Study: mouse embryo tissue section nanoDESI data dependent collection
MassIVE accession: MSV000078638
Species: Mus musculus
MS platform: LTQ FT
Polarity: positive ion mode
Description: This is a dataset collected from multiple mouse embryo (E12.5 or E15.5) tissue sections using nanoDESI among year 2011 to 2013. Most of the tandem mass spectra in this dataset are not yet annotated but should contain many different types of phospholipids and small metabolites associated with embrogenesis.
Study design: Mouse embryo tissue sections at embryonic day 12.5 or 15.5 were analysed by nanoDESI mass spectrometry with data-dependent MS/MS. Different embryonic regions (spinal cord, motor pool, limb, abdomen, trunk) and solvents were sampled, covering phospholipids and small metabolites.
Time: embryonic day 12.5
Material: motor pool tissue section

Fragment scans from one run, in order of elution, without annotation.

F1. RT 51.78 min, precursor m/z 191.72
119.136;2
122.862;41
123.929;5
130.146;4
131.100;3
144.999;5
149.125;3
159.009;2
173.065;41
174.065;100
175.062;25

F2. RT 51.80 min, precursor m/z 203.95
85.036;5
112.028;12
129.134;100
130.163;8
135.077;24
145.099;4
157.135;8
159.113;16
171.038;3
175.028;15
184.952;3
186.072;3

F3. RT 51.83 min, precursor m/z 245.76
80.957;7
82.897;19
85.003;19
96.898;6
111.011;18
111.962;9
120.049;9
125.016;15
127.008;16
129.063;8
134.063;8
139.078;17
141.048;84
155.920;7
158.852;9
167.118;25
171.110;24
176.951;100
183.018;5
185.126;25
186.077;29
187.148;47
188.081;7
198.986;23
200.054;49
201.085;18
202.082;7
206.929;7
208.059;14
208.924;9
213.244;46
214.199;5
217.123;6
227.060;29
228.204;55
229.211;11

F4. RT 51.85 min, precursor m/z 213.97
82.991;5
97.062;2
99.119;3
112.153;2
113.141;3
113.996;2
115.138;2
119.917;4
124.118;2
125.022;6
127.046;9
129.136;8
135.079;3
136.020;3
137.040;5
139.026;10
140.948;4
153.018;37
154.204;4
155.132;3
158.081;3
163.100;6
167.163;9
169.144;21
170.178;5
171.063;3
172.096;2
177.186;5
178.103;5
181.052;100
182.005;12
183.178;9
185.159;4
195.079;65
196.054;17
197.048;4

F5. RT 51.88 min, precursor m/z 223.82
96.893;5
118.920;2
127.114;3
137.100;3
155.037;27
162.185;4
163.024;15
164.193;3
165.074;13
167.167;4
177.010;81
179.154;47
181.081;3
191.147;100
205.132;14
206.052;22
207.116;15

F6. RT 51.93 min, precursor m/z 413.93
171.096;8
189.094;10
301.159;100
302.195;14

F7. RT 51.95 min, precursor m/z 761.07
389.105;16
441.428;16
477.396;21
478.398;34
496.607;11
503.514;32
504.443;18
505.386;18
506.371;12
507.159;36
531.422;16
575.451;22
576.536;15
577.518;21
614.144;10
619.530;15
620.584;14
623.944;26
635.207;15
642.045;13
645.640;16
662.328;17
669.740;17
675.862;22
699.483;29
700.334;29
701.490;15
702.726;16
709.238;23
714.568;32
717.303;10
727.448;55
728.584;66
729.487;100
742.455;27
743.522;25

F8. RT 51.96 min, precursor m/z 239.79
82.954;3
111.013;6
123.079;5
135.065;11
141.002;2
151.071;6
153.044;50
154.010;2
160.981;3
163.054;10
164.139;3
165.041;3
167.053;21
170.923;6
177.033;3
179.140;7
180.110;3
181.101;8
193.006;12
194.964;100
196.114;4
203.057;6
207.192;32
208.053;4
211.037;3
221.114;30
222.115;7

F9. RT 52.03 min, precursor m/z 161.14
59.926;100
82.977;14
85.061;5
90.905;4
92.117;2
93.060;3
101.121;98
102.085;16
103.081;42
115.025;5
116.055;7
117.028;6
130.063;7
133.059;5
143.013;14
144.150;7

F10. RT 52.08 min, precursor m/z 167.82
69.052;18
74.069;3
75.063;5
76.007;6
76.984;4
81.000;6
82.896;9
90.085;11
91.859;5
94.094;3
95.049;5
97.078;3
99.110;6
105.132;5
106.995;18
109.105;26
111.068;6
121.074;100
123.149;15
124.055;11
125.097;8
135.037;30
136.081;16
136.982;8
138.145;4
139.086;24
140.104;3
149.018;54
150.049;47
151.117;24

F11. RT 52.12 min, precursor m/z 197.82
68.971;6
80.892;11
82.968;26
95.039;5
109.104;6
111.015;30
112.130;4
113.117;20
116.130;4
118.996;4
122.025;11
123.001;42
124.971;41
129.104;3
129.986;16
131.074;22
135.995;7
137.040;26
138.088;11
139.126;31
141.033;5
151.066;12
152.041;17
153.064;22
154.088;20
155.131;9
156.067;7
162.901;4
164.984;100
166.009;11
167.064;6
169.137;5
170.100;5
179.025;93
180.051;55
181.140;12

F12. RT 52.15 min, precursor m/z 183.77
60.093;9
83.075;2
105.122;4
109.042;3
115.033;4
123.134;6
124.968;100
139.125;3
141.105;3
151.023;10
152.089;2
154.974;2
165.101;39
166.102;11

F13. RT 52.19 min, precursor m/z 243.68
83.027;11
106.949;17
112.011;3
113.018;4
125.107;3
127.058;4
128.027;3
139.041;3
140.986;6
143.022;2
145.169;13
153.135;2
154.806;6
157.052;3
159.176;3
165.069;4
169.081;3
175.010;100
176.141;4
181.028;3
182.976;5
185.053;6
185.926;6
187.078;2
197.058;14
199.031;36
207.138;4
207.904;3
211.119;16
212.264;3
225.063;16
226.104;10

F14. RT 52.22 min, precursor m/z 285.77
124.919;5
135.022;5
148.991;5
150.108;5
151.010;5
159.143;3
161.155;5
165.026;23
170.165;9
173.102;4
181.149;12
183.137;3
193.208;7
195.119;3
196.961;5
199.113;22
201.013;3
203.204;3
207.222;3
211.227;6
213.111;4
215.024;3
216.995;100
225.238;22
226.874;11
228.087;3
239.059;25
241.159;33
243.055;6
249.104;11
253.058;20
254.184;3
257.045;5
267.028;24
268.267;51
269.191;3

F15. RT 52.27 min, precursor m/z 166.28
73.993;3
75.009;12
80.989;2
120.074;100
122.096;2
148.181;6
149.009;25

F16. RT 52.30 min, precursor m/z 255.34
83.026;17
97.026;6
111.083;19
119.935;8
124.954;46
127.054;15
135.058;11
138.919;27
141.044;7
151.135;11
162.148;15
164.961;44
167.905;20
169.082;34
170.079;16
177.017;8
179.122;24
181.077;20
183.200;43
187.019;100
187.828;9
194.078;7
195.118;35
195.978;9
197.051;13
208.982;55
210.968;53
212.017;10
213.256;26
217.050;10
219.031;30
222.176;8
223.142;81
227.251;9
237.109;65
238.250;16

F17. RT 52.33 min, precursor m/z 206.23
86.068;4
91.049;4
119.051;4
146.946;100
148.040;3
159.084;3
163.036;10
175.008;4
187.071;4
188.022;15
189.026;4

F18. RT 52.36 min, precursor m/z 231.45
85.041;9
101.081;3
106.132;6
111.912;3
112.959;3
124.950;4
127.039;13
129.117;8
135.164;3
141.100;5
143.147;10
147.008;4
152.009;2
153.045;7
155.063;3
157.105;4
162.972;100
169.064;5
170.083;3
171.161;9
173.008;14
175.095;2
185.014;41
186.944;7
189.111;5
192.994;3
195.112;9
199.103;34
213.198;48
214.109;22
221.975;4

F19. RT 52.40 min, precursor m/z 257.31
121.068;19
125.059;37
132.073;11
137.146;36
139.085;16
143.047;18
153.033;41
155.076;13
165.042;11
167.053;18
169.205;13
171.013;20
180.073;8
185.037;15
189.172;32
194.160;10
196.123;8
197.021;54
197.856;9
198.990;24
200.104;36
210.164;23
211.115;71
213.209;49
214.179;19
215.110;9
219.096;13
221.150;10
223.229;12
224.254;28
225.192;100
227.134;10
229.110;23
239.137;86
240.263;36
248.196;11

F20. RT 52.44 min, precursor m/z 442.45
171.055;4
301.113;2
305.835;3
307.131;2
315.205;63
316.272;11
327.238;3
329.071;3
373.106;8
374.025;6
381.212;3
382.990;3
384.087;3
385.198;3
395.252;4
396.137;4
397.218;2
399.240;100
400.129;4
405.125;3
409.413;6
413.265;16
415.377;4
423.228;9
424.226;7
425.269;4
427.350;3

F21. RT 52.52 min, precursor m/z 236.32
91.083;4
108.897;6
119.930;8
122.041;7
132.956;26
138.116;7
147.057;6
150.141;6
150.971;18
159.160;11
160.967;5
162.093;14
163.052;100
164.066;10
165.065;5
168.105;8
169.094;7
172.038;3
175.070;17
175.958;6
177.224;4
177.987;6
179.090;21
180.980;5
189.221;14
191.037;17
192.079;13
193.091;15
199.923;47
203.090;31
204.247;15
205.263;6
217.258;33
218.141;11
219.190;50
220.235;4

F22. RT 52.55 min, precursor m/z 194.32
69.021;11
79.013;5
80.903;14
82.945;5
97.085;6
107.055;4
112.944;5
116.030;14
120.134;5
121.072;23
123.041;4
124.978;6
126.068;4
126.929;6
133.055;29
135.076;38
135.959;25
137.071;27
139.029;25
146.948;6
149.018;52
150.041;14
151.124;19
153.093;5
154.913;8
155.991;4
157.108;4
158.161;4
161.973;4
163.125;37
167.115;26
175.042;100
176.038;62
177.071;88
177.936;15
184.904;5

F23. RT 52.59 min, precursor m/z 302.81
120.059;9
149.846;11
166.072;34
167.032;8
170.010;15
172.044;11
176.145;21
186.132;27
187.051;8
188.190;11
191.033;34
192.988;7
204.817;8
217.065;12
230.046;9
231.269;15
232.032;22
234.165;17
235.054;14
241.294;14
243.277;14
244.161;10
245.148;13
246.088;23
256.163;21
257.138;8
258.226;25
260.267;11
263.225;10
265.969;35
267.166;9
270.168;17
271.174;26
272.190;8
284.214;100
285.152;57

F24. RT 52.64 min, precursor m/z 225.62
82.883;4
96.994;14
98.998;9
99.932;8
122.030;5
125.042;5
136.037;9
137.065;11
139.111;4
141.136;11
147.012;12
148.027;4
150.067;22
151.093;8
153.068;15
157.154;10
162.131;8
163.121;8
165.045;27
166.043;10
167.062;20
168.091;4
169.112;4
179.178;20
180.184;19
181.163;29
182.125;10
190.124;4
193.202;78
194.214;15
197.187;14
207.141;100
208.134;40
209.094;14
210.136;9
217.263;14

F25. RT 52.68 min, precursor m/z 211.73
80.906;22
83.061;5
90.976;4
93.029;5
111.022;5
114.100;50
123.081;36
125.071;14
127.087;8
133.119;4
135.076;9
136.086;6
137.138;10
138.143;3
139.171;12
143.155;6
147.148;6
149.002;15
151.016;32
152.172;4
153.038;15
155.172;4
165.024;66
167.047;82
168.113;9
169.071;4
170.062;7
176.192;5
178.987;49
180.094;6
181.046;3
182.021;4
183.148;19
193.100;100
194.166;63
195.130;6

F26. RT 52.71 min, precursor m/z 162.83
60.026;92
62.962;4
84.933;10
89.040;3
102.077;28
103.068;100
105.084;6
107.057;10
115.999;4
121.068;3
135.072;2
144.058;10
145.023;14

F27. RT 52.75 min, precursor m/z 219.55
77.003;2
90.979;9
105.076;4
107.093;4
109.033;3
111.051;2
119.066;2
129.110;3
133.088;5
141.027;7
142.057;3
143.860;2
145.087;36
147.056;8
150.880;32
156.877;3
159.106;14
161.117;4
172.983;100
174.061;2
175.048;9
176.012;4
177.159;10
187.105;5
189.931;3
190.974;23
201.040;29
202.113;10
203.205;7

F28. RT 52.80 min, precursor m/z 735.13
447.279;11
451.401;5
463.347;11
477.364;18
478.552;30
479.521;22
481.171;8
491.538;7
493.531;5
496.577;11
505.615;6
551.642;5
560.525;5
576.407;7
587.000;6
588.108;7
589.332;5
615.398;8
647.524;7
658.989;7
660.549;6
666.092;6
667.101;5
674.085;8
675.403;21
676.442;10
691.055;6
699.072;7
700.692;11
701.607;70
702.818;65
703.595;100
704.930;5
715.670;8
716.466;8
717.560;9

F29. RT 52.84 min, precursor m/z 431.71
227.074;13
234.991;15
289.132;11
291.222;12
294.970;38
295.859;16
297.076;13
301.232;15
305.284;17
306.181;12
310.683;14
312.374;21
317.199;12
319.168;24
320.104;16
333.239;17
334.137;15
343.220;20
345.989;18
362.879;100
364.023;38
371.286;27
372.186;19
373.159;27
374.230;19
385.106;67
386.054;23
387.046;23
388.222;37
389.202;15
395.042;19
398.473;21
399.378;24
400.309;24
413.109;66
414.224;29

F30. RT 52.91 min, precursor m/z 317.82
126.946;5
142.993;7
167.107;100
170.008;52
177.131;5
187.111;7
191.104;23
197.034;6
203.139;9
205.175;7
213.983;5
215.094;6
219.063;8
227.152;6
228.146;15
233.001;5
239.213;9
248.983;24
254.321;6
255.048;11
256.202;98
257.085;6
259.161;8
260.039;6
261.154;6
270.960;59
272.073;6
273.111;17
274.092;15
275.066;7
281.032;8
285.162;18
288.308;6
299.120;43
300.229;25
301.158;6

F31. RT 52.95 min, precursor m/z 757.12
551.577;4
571.586;2
572.547;10
573.574;20
574.625;5
695.580;8
696.490;47
697.445;100
698.424;20

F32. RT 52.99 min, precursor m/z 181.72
101.070;5
103.078;5
109.064;2
113.012;3
121.041;3
123.101;100
124.092;5
125.024;4
135.086;4
136.062;11
137.042;4
138.117;3
138.986;3
148.956;6
153.026;3
163.028;25
164.101;10
164.975;44

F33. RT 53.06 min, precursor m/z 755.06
549.544;3
570.891;2
571.579;25
572.654;8
695.423;100
696.444;24

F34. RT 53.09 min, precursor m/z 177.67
62.902;11
80.883;3
105.084;9
107.132;9
121.007;21
131.013;8
132.957;8
134.951;10
148.966;100
150.059;11
159.030;24
160.054;22
161.071;22

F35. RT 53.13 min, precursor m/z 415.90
171.065;7
171.917;4
173.148;5
189.116;4
190.064;5
191.070;5
235.110;3
278.905;7
281.151;5
287.013;4
288.970;12
297.020;6
301.077;14
302.152;54
303.167;100
304.312;7
317.085;3
325.127;4
326.327;3
331.073;3
343.201;4
347.039;15
355.363;5
356.242;8
357.165;12
358.118;4
368.981;16
370.163;11
371.116;10
372.100;5
373.305;3
379.292;4
383.362;14
384.471;5
397.201;14
398.200;7

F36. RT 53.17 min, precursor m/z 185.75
66.970;3
83.088;2
87.089;5
93.106;3
99.095;3
101.071;2
107.003;3
109.116;2
111.107;6
116.918;2
123.136;2
125.071;20
126.098;15
135.078;3
139.077;6
140.013;3
140.941;9
142.130;2
149.098;3
153.016;43
154.130;6
157.139;10
158.140;3
167.006;93
167.925;100
169.097;15

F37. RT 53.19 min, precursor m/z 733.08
475.526;17
476.475;13
477.524;19
478.468;32
494.337;17
496.675;12
519.362;24
529.080;14
549.441;32
551.684;16
559.926;20
573.538;14
577.511;14
580.451;13
590.560;13
593.885;14
601.467;14
641.382;37
647.019;13
655.614;40
664.111;32
672.267;37
673.487;90
674.432;42
681.974;23
686.477;27
688.492;20
689.549;17
697.811;13
699.601;100
700.695;28
701.637;93
702.525;15
713.587;17
714.631;24
715.643;25

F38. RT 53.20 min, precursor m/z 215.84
80.970;6
82.985;3
84.098;18
90.126;3
101.003;11
109.132;3
111.126;3
125.043;7
127.141;28
129.125;8
136.003;100
137.099;7
139.113;5
141.036;20
141.910;5
142.925;3
147.157;4
153.085;5
154.028;4
155.039;10
157.007;24
167.096;4
169.132;19
171.101;9
173.145;6
179.074;4
181.153;4
183.113;38
184.095;3
185.174;4
187.019;5
197.088;46
198.076;44
199.190;9
200.137;6
201.259;4

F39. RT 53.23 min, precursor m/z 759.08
281.091;3
476.513;3
501.387;2
503.498;4
504.467;3
552.631;4
573.382;3
574.514;15
575.570;6
697.896;34
698.511;100
699.460;33
700.592;4
725.536;2
727.535;5
740.657;2
